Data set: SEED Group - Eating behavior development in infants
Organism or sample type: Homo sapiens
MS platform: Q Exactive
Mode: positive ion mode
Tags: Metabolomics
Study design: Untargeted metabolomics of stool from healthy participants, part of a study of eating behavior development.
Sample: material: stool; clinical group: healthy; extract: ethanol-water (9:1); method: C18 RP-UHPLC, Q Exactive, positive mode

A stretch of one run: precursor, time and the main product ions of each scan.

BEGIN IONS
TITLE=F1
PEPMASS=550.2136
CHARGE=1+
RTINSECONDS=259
411.2202 100
393.2094 48
429.2307 23
509.1872 22
527.1974 22
491.1766 17
412.2235 8
159.1166 8
147.1145 8
355.2628 7
145.0989 6
172.9425 6
409.2048 5
81.0683 5
447.2423 5
133.0990 5
161.1322 5
190.9529 5
93.0680 4
END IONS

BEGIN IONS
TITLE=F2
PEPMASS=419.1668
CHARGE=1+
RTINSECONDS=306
391.1459 100
373.1349 48
409.1561 12
221.1536 9
392.1490 8
161.1324 7
414.1620 6
355.1245 6
81.0699 5
95.0853 5
121.1011 5
END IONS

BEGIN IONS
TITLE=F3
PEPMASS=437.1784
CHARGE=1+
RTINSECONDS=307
391.1460 100
373.1352 25
414.1637 19
409.1567 12
392.1491 9
396.1523 6
432.1747 5
355.1242 4
END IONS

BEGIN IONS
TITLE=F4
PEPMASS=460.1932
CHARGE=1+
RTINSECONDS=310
391.1459 100
373.1351 17
414.1617 16
409.1562 9
392.1490 8
396.1510 5
END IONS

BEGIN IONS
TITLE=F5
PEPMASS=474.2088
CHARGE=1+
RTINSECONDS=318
405.1615 100
387.1510 47
428.1772 13
423.1719 8
406.1647 7
410.1667 6
369.1396 6
351.1274 5
173.1323 4
END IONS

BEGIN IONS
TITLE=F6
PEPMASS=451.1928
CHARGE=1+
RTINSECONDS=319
405.1617 100
387.1511 24
428.1798 12
423.1728 11
406.1649 9
446.1912 5
END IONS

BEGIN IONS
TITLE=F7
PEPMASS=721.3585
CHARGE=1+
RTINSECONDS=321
405.1616 100
387.1506 17
601.3596 17
423.1716 14
250.9894 10
406.1642 6
583.3471 6
232.9784 5
END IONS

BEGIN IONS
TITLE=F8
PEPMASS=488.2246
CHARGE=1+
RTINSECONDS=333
419.1771 100
401.1665 46
442.1930 12
437.1874 10
420.1804 9
383.1553 7
231.1741 6
424.1823 6
365.1429 5
291.1946 4
END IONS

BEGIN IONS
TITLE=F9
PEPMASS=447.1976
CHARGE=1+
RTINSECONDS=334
419.1771 100
401.1667 83
392.1614 11
383.1558 11
437.1876 11
420.1804 9
365.1429 9
401.6687 8
402.1696 7
392.6631 5
442.1926 5
END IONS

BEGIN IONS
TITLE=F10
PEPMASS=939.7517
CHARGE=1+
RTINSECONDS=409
339.2205 100
357.2310 74
321.2094 38
639.4868 23
340.2240 7
375.2414 6
358.2343 5
END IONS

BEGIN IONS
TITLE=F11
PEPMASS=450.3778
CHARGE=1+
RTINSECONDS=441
255.2315 100
256.2348 31
450.3768 20
98.9828 18
383.2761 16
81.0688 9
95.0477 8
95.0841 8
85.0272 8
69.0690 7
90.0537 7
168.0655 6
167.1176 5
109.0998 5
223.1436 5
375.3353 4
83.0844 4
END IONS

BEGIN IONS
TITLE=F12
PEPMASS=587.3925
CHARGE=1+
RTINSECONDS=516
300.1413 100
299.1381 81
587.3907 56
301.1440 32
89.0597 8
95.0853 4
199.1688 4
END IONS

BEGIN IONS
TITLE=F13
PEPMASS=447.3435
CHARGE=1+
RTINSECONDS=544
447.3435 100
140.1066 1
71.0494 1
407.0656 1
147.8984 1
69.0700 1
124.1241 1
END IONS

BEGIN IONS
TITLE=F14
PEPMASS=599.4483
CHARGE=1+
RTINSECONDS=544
599.4487 100
287.1459 1
END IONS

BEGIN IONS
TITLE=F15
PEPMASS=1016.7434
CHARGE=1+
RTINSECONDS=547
227.2005 100
199.1690 23
255.2314 20
228.2038 4
END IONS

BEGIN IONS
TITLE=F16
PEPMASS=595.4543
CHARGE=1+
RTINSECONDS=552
595.4539 100
313.1970 13
255.1564 4
317.2096 1
314.2020 1
299.1898 1
81.0698 1
143.1632 1
201.9860 1
271.1497 1
263.8147 1
64.0088 1
END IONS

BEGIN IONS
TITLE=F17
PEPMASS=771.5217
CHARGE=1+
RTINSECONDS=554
771.5236 100
545.3272 53
487.3257 11
275.1094 9
363.1626 7
735.3167 6
237.7509 5
163.9482 4
END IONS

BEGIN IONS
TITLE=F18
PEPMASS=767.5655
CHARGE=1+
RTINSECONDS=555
227.2004 100
285.2047 25
228.2034 20
171.1375 13
767.5651 11
283.2615 11
199.1691 6
END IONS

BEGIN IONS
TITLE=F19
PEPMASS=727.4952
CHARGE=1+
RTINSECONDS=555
501.3022 100
727.4959 92
319.1360 37
502.3048 7
261.1294 6
320.1400 4
683.7585 4
END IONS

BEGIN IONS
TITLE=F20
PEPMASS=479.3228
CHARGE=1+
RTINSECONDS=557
479.3230 100
98.9841 70
124.9371 31
311.1357 13
223.1438 6
100.9884 4
389.8961 3
362.1995 3
END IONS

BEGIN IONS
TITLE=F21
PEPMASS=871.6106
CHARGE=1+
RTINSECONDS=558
98.9841 100
59.0495 42
871.6140 20
117.0905 6
81.0310 4
END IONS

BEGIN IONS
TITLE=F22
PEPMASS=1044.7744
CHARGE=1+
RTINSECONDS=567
227.2005 100
255.2315 95
199.1689 20
283.2624 17
256.2347 7
89.0596 5
228.2036 5
57.0702 4
END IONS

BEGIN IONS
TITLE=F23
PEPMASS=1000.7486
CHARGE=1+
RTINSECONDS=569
255.2313 100
227.2004 98
199.1689 44
283.2623 36
256.2347 5
89.0596 5
228.2039 5
57.0702 4
END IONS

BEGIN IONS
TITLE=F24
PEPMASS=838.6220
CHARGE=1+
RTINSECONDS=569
227.2004 100
255.2313 96
199.1693 10
283.2624 8
228.2042 7
59.0496 6
256.2350 5
END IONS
